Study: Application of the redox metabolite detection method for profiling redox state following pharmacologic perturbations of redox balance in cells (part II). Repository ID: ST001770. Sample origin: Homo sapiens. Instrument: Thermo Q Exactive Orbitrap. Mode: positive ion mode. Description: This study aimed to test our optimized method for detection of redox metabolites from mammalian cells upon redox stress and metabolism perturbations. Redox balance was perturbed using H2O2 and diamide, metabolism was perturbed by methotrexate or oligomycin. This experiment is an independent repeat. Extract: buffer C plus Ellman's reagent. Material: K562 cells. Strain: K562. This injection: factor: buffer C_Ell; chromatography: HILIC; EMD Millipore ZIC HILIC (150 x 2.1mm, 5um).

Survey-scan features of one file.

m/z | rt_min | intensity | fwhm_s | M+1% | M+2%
455.080 | 13.12 | 1.9e5 | 15 | - | -
933.552 | 13.12 | 8.7e4 | 13 | 165 | -
585.958 | 13.12 | 7.3e4 | 26 | - | -
567.962 | 13.12 | 7.2e4 | 15 | - | -
583.925 | 13.12 | 7.1e4 | 17 | - | -
644.944 | 13.12 | 6.3e4 | 20 | - | -
988.819 | 13.16 | 7.3e4 | 9 | - | -
193.143 | 13.16 | 5.7e4 | 28 | - | -
933.719 | 13.19 | 2.7e5 | 11 | - | -
152.056 | 13.19 | 1.0e5 | 33 | - | -
933.997 | 13.19 | 1.0e5 | 15 | - | -
487.212 | 13.19 | 9.9e4 | 20 | - | -
715.225 | 13.19 | 7.3e4 | 9 | - | -
444.031 | 13.19 | 6.6e4 | 26 | - | -
137.065 | 13.19 | 5.9e4 | 13 | - | -
828.587 | 13.19 | 5.2e4 | 18 | - | -
779.334 | 13.23 | 2.1e5 | 22 | - | -
164.930 | 13.23 | 1.9e5 | 26 | - | -
325.159 | 13.23 | 1.2e5 | 20 | - | -
857.667 | 13.23 | 8.8e4 | 9 | - | -
285.199 | 13.23 | 5.2e4 | 26 | - | -
141.091 | 13.23 | 4.7e4 | 54 | - | -
779.880 | 13.27 | 1.7e5 | 18 | - | -
567.946 | 13.27 | 1.1e5 | 26 | - | -
218.984 | 13.27 | 9.0e4 | 28 | - | -
714.641 | 13.30 | 7.2e5 | 39 | - | -
612.764 | 13.30 | 9.4e4 | 13 | - | -
660.131 | 13.30 | 9.1e4 | 11 | - | -
169.133 | 13.30 | 5.7e4 | 44 | - | -
217.950 | 13.30 | 5.1e4 | 18 | - | -
714.808 | 13.34 | 6.8e5 | 44 | - | -
779.790 | 13.34 | 2.2e5 | 42 | - | -
659.591 | 13.34 | 1.9e5 | 22 | - | -
714.391 | 13.34 | 1.4e5 | 31 | - | -
137.065 | 13.34 | 1.4e5 | 13 | - | -
988.526 | 13.34 | 9.8e4 | 9 | - | -
143.039 | 13.34 | 9.0e4 | 70 | - | -
612.838 | 13.34 | 7.2e4 | 13 | - | -
250.187 | 13.34 | 5.6e4 | 20 | - | -
238.180 | 13.34 | 5.1e4 | 13 | - | -
